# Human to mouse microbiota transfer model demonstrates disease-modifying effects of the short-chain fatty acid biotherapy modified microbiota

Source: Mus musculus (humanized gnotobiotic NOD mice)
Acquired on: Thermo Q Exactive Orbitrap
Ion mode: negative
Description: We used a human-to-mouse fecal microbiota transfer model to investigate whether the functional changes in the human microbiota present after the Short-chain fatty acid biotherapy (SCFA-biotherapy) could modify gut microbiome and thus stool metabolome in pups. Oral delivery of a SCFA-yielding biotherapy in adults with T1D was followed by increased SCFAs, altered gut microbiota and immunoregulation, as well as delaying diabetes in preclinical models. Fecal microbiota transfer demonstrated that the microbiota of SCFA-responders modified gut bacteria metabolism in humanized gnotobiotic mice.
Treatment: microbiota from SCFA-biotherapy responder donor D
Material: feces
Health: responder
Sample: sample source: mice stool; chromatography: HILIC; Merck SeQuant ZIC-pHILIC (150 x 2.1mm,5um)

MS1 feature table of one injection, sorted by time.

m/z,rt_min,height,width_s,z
279.124,5.04,1.6e6,13,-
319.130,5.04,1.6e6,5,-
297.170,5.04,1.6e6,6,-
303.181,5.04,1.5e6,5,-
189.077,5.04,1.5e6,5,-
271.191,5.04,1.5e6,5,-
609.266,5.04,1.3e6,5,-
214.609,5.04,1.2e6,8,-
405.158,5.04,1.2e6,11,-
402.161,5.04,1.2e6,8,-
380.150,5.04,1.1e6,11,-
277.122,5.04,1.1e6,10,-
304.617,5.04,1.1e6,7,-
294.601,5.04,1.0e6,7,-
261.114,5.04,1.0e6,7,-
406.197,5.04,1.0e6,15,-
248.093,5.05,3.0e6,18,-
201.113,5.05,2.8e6,11,-
446.157,5.05,2.5e6,7,-
253.108,5.05,2.1e6,17,-
299.149,5.05,2.0e6,24,-
245.139,5.05,2.0e6,11,-
129.092,5.05,1.8e6,10,-
465.235,5.05,1.6e6,6,-
269.140,5.05,1.6e6,12,-
477.199,5.05,1.6e6,15,-
429.199,5.05,1.5e6,7,-
315.144,5.05,1.4e6,8,-
215.129,5.05,1.2e6,8,-
284.113,5.05,1.2e6,17,-
421.161,5.05,1.1e6,24,-
379.249,5.05,1.0e6,10,-
187.097,5.05,9.9e5,6,-
342.167,5.05,9.4e5,13,-
259.119,5.05,8.7e5,8,-
319.074,5.07,3.3e6,19,-
381.228,5.07,3.2e6,15,-
255.124,5.07,2.6e6,14,-
289.111,5.07,2.4e6,15,-
407.176,5.07,1.7e6,9,-
278.103,5.07,1.5e6,31,-
243.160,5.07,1.4e6,12,-
169.087,5.07,1.4e6,5,-
596.239,5.07,1.3e6,10,-
175.097,5.07,1.2e6,12,-
253.144,5.07,1.1e6,14,-
366.166,5.07,1.1e6,10,-
297.133,5.07,1.1e6,6,-
223.170,5.07,1.0e6,7,-
367.151,5.08,2.3e6,12,-
423.175,5.08,1.8e6,11,-
252.060,5.08,1.3e6,22,-
281.115,5.08,1.0e6,15,-
592.224,5.08,9.8e5,9,-
314.137,5.08,9.4e5,6,-
385.093,5.08,8.4e5,10,-
179.070,5.08,7.1e5,16,-
298.117,5.10,2.2e6,16,-
355.162,5.10,1.6e6,21,-
426.160,5.10,1.4e6,12,-
125.061,5.10,8.0e5,11,-
254.103,5.11,3.0e6,24,-
321.146,5.11,1.1e6,20,-
274.130,5.11,8.4e5,15,-
305.107,5.11,7.5e5,13,-
365.135,5.13,1.6e6,22,-
304.069,5.13,1.4e6,22,-
337.092,5.13,1.4e6,22,-
211.081,5.13,1.1e6,7,-
359.146,5.13,1.0e6,14,-
649.271,5.13,9.8e5,7,-
227.139,5.13,8.4e5,26,-
219.175,5.13,7.9e5,15,-
266.103,5.13,7.1e5,15,-
271.118,5.13,6.9e5,18,-
387.179,5.13,6.8e5,5,-
324.108,5.13,6.8e5,18,-
234.077,5.14,1.1e6,28,-
399.165,5.14,8.4e5,17,-
364.103,5.14,8.3e5,10,-
347.077,5.14,7.3e5,18,-
362.124,5.14,6.2e5,17,-
268.119,5.14,6.1e5,20,-
472.350,5.14,5.6e5,25,-
311.126,5.14,5.2e5,7,-
346.130,5.14,4.0e5,6,-
347.136,5.16,2.7e6,18,-
487.236,5.16,2.5e6,19,-
639.156,5.16,1.7e6,28,-
307.083,5.16,1.1e6,14,-
372.214,5.16,8.4e5,17,-
352.176,5.16,8.0e5,7,-
609.145,5.16,7.3e5,35,-
379.103,5.16,6.7e5,20,-
254.067,5.16,6.4e5,19,-
257.103,5.16,5.2e5,19,-
270.097,5.17,9.0e5,30,-
350.125,5.17,7.0e5,25,-
239.103,5.17,5.6e5,17,-
282.640,5.17,4.9e5,10,-
352.103,5.17,4.1e5,20,-
259.130,5.19,1.7e6,21,-
252.087,5.19,1.1e6,26,-
545.128,5.19,1.0e6,14,-
349.093,5.19,6.0e5,19,-
232.062,5.19,5.5e5,24,-
382.231,5.19,4.4e5,15,-
87.009,5.19,4.0e5,17,-
267.099,5.19,4.0e5,32,-
281.067,5.21,1.1e6,20,-
287.056,5.21,1.0e6,21,-
327.156,5.21,4.7e5,22,-
181.069,5.21,4.5e5,32,-
455.352,5.21,4.4e5,38,-
303.090,5.22,1.7e6,23,-
244.082,5.22,1.4e6,32,-
230.148,5.22,1.4e6,18,-
215.140,5.22,1.1e6,25,-
312.121,5.22,4.9e5,9,-
255.099,5.22,4.7e5,20,-
293.115,5.22,4.6e5,6,-
359.125,5.22,4.4e5,16,-
212.056,5.22,4.4e5,9,-
250.108,5.22,4.1e5,20,-
261.136,5.22,3.7e5,14,-
554.139,5.24,1.6e6,18,-
459.375,5.24,1.1e6,54,-
306.098,5.24,7.6e5,22,-
243.088,5.24,7.5e5,96,-
331.151,5.24,5.7e5,67,-
339.107,5.24,5.3e5,7,-
247.155,5.24,4.8e5,36,-
256.065,5.25,2.4e6,26,-
213.077,5.25,8.8e5,95,-
322.142,5.25,7.0e5,46,-
367.102,5.25,6.8e5,20,-
605.404,5.25,6.3e5,24,-
249.042,5.25,5.0e5,36,-
380.181,5.25,4.5e5,26,-
293.067,5.27,2.0e6,27,-
210.077,5.27,1.2e6,94,-
269.102,5.27,9.6e5,23,-
302.172,5.27,7.7e5,29,-
297.041,5.27,7.5e5,21,-
199.109,5.27,6.3e5,13,-
440.205,5.27,4.8e5,10,-
326.172,5.27,4.8e5,5,-
279.249,5.27,3.7e5,17,-
224.093,5.28,2.0e6,34,-
293.151,5.28,1.9e6,30,-
256.119,5.28,1.6e6,77,-
216.033,5.28,1.1e6,21,-
240.087,5.28,1.0e6,40,-
114.570,5.28,6.8e5,10,-
465.303,5.28,6.2e5,29,-
318.066,5.28,5.4e5,18,-
259.118,5.28,5.4e5,14,-
343.197,5.28,4.9e5,11,-
152.035,5.28,3.7e5,8,-
238.072,5.30,1.5e6,43,-
266.067,5.30,6.9e5,21,-
230.103,5.30,6.8e5,18,-
342.113,5.30,6.5e5,18,-
222.077,5.30,6.5e5,72,-
316.151,5.30,6.2e5,24,-
376.151,5.30,5.4e5,23,-
348.165,5.30,4.6e5,10,-
302.069,5.30,3.9e5,4,-
114.936,5.30,3.8e5,32,-
192.067,5.31,9.3e5,24,-
125.900,5.31,5.2e5,38,-
563.151,5.33,7.0e5,24,-
384.177,5.33,3.9e5,7,-
338.123,5.33,3.8e5,5,-
237.060,5.34,9.7e5,16,-
475.370,5.34,7.0e5,55,-
180.067,5.34,6.7e5,30,-
163.040,5.34,4.3e5,10,-
300.108,5.34,4.0e5,16,-
207.066,5.34,3.7e5,7,-
103.040,5.36,2.5e6,31,-
295.082,5.36,2.0e6,43,-
201.077,5.36,7.4e5,25,-
215.104,5.36,6.4e5,33,-
241.108,5.36,6.2e5,21,-
174.023,5.36,5.3e5,32,-
263.071,5.36,4.9e5,15,-
235.108,5.36,4.7e5,18,-
363.145,5.36,4.7e5,12,-
366.118,5.36,3.7e5,5,-
245.114,5.37,7.0e5,45,-
285.097,5.37,3.9e5,10,-
280.118,5.39,4.7e5,15,-
101.024,5.39,4.4e5,11,-
380.099,5.39,3.7e5,5,-
123.902,5.42,7.7e5,65,-
361.161,5.42,6.3e5,31,-
339.107,5.42,4.7e5,44,-
367.162,5.43,6.9e5,17,-
267.123,5.45,4.4e5,25,-
